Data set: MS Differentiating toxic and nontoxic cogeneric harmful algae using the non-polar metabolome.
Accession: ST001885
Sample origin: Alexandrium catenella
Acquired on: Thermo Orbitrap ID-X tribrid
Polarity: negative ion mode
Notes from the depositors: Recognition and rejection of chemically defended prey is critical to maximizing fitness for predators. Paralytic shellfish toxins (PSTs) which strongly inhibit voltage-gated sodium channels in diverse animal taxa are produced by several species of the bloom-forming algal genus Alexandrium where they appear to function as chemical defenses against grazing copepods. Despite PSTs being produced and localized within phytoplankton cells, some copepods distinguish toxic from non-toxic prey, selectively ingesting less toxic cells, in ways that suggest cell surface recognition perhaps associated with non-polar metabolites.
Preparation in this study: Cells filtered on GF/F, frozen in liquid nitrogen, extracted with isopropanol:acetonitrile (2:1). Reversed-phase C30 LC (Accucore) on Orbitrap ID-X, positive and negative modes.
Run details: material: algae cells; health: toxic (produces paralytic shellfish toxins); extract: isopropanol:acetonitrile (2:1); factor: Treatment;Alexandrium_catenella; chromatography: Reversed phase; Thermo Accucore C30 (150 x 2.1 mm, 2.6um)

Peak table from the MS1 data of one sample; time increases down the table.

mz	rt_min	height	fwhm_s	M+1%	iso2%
629.024	8.76	9.4e4	22	-	-
306.919	8.79	1.4e5	5	-	-
565.011	8.79	9.3e4	55	-	-
238.932	8.79	8.8e4	8	-	-
384.935	8.80	5.0e5	6	-	-
452.923	8.80	4.8e5	4	-	-
520.911	8.80	2.9e5	3	-	-
588.897	8.80	1.4e5	3	-	-
442.894	8.80	1.3e5	3	-	-
374.906	8.80	1.2e5	3	-	-
158.975	8.80	1.2e5	7	-	-
583.038	8.82	1.2e5	158	-	-
903.766	8.85	2.4e5	6	56	22
878.754	8.89	8.5e4	4	-	-
257.052	8.92	2.5e5	8	-	-
479.091	8.92	2.4e5	12	18	-
419.032	8.93	1.6e5	131	-	-
405.071	8.94	2.1e5	11	-	-
401.005	8.94	1.1e5	31	-	-
351.008	8.94	9.4e4	9	-	-
242.987	8.95	1.1e5	62	-	-
305.023	8.95	9.4e4	101	-	-
194.989	8.96	1.0e5	67	-	-
316.948	8.97	4.9e5	23	-	-
306.919	8.97	1.6e5	18	-	-
844.595	8.97	9.5e4	7	-	-
384.935	8.98	5.3e5	19	-	-
273.017	8.98	1.2e5	13	-	-
555.007	8.98	9.7e4	56	-	-
365.004	8.98	8.9e4	11	-	-
319.002	8.98	8.9e4	8	-	-
298.996	8.98	8.5e4	24	-	-
374.906	8.99	1.7e5	18	-	-
1865.945	8.99	1.0e5	113	-	-
444.891	9.00	8.5e4	16	-	-
520.911	9.01	4.1e5	17	-	-
218.989	9.01	1.1e5	61	-	-
656.885	9.03	1.3e5	6	-	-
578.868	9.05	1.7e5	6	-	-
247.000	9.05	9.5e4	65	-	-
394.976	9.05	8.6e4	36	-	-
353.004	9.07	1.0e5	55	-	-
383.014	9.07	8.4e4	18	-	-
403.001	9.09	9.4e4	91	-	-
440.998	9.09	1.2e5	111	-	-
529.031	9.09	8.6e4	150	-	-
615.045	9.10	9.3e4	169	-	-
387.151	9.10	8.7e4	5	-	-
473.005	9.11	1.4e5	161	-	-
332.998	9.11	1.2e5	208	-	-
268.986	9.11	1.1e5	104	-	-
483.046	9.12	8.5e4	101	-	-
356.998	9.12	8.5e4	8	-	-
238.932	9.13	1.3e5	18	-	-
587.013	9.13	1.1e5	29	-	-
465.018	9.15	1.3e5	156	-	-
408.992	9.19	1.2e5	32	-	-
204.989	9.20	1.4e5	74	-	-
588.897	9.21	3.3e5	8	-	-
300.992	9.21	1.2e5	68	-	-
724.873	9.21	9.8e4	5	-	-
442.894	9.21	2.2e5	17	-	-
158.975	9.21	2.0e5	17	-	-
510.883	9.21	2.0e5	8	-	-
578.868	9.21	1.7e5	7	-	-
656.885	9.21	1.7e5	7	-	-
646.856	9.21	1.4e5	6	-	-
1466.973	9.21	1.2e5	106	-	-
244.986	9.21	9.8e4	22	-	-
262.995	9.21	8.5e4	12	-	-
500.853	9.22	8.6e4	8	-	-
350.988	9.23	9.7e4	88	-	-
383.014	9.25	8.9e4	4	-	-
505.011	9.26	1.4e5	139	-	-
405.017	9.27	1.8e5	146	-	-
423.007	9.27	1.8e5	145	-	-
355.019	9.27	1.8e5	165	-	-
339.008	9.27	8.8e4	12	-	-
345.104	9.28	3.3e5	7	-	-
257.052	9.29	1.9e5	5	-	-
308.998	9.29	1.7e5	99	-	-
241.011	9.29	1.3e5	9	-	-
368.999	9.29	1.3e5	32	-	-
351.008	9.29	1.1e5	14	-	-
437.043	9.29	1.0e5	6	-	-
300.098	9.29	8.6e4	5	-	-
373.010	9.30	2.3e5	158	-	-
479.091	9.30	2.2e5	7	16	-
341.145	9.30	1.8e5	57	-	-
226.995	9.30	1.3e5	113	-	-
359.065	9.30	9.4e4	7	-	-
547.022	9.33	1.2e5	86	-	-
315.007	9.36	9.6e4	82	-	-
1765.951	9.38	1.8e5	313	-	-
550.997	9.38	8.4e4	37	-	-
415.001	9.42	1.0e5	83	-	-
391.001	9.43	1.8e5	169	-	-
401.005	9.43	9.1e4	14	-	-
397.010	9.45	9.4e4	109	-	-
467.014	9.46	9.5e4	80	-	-
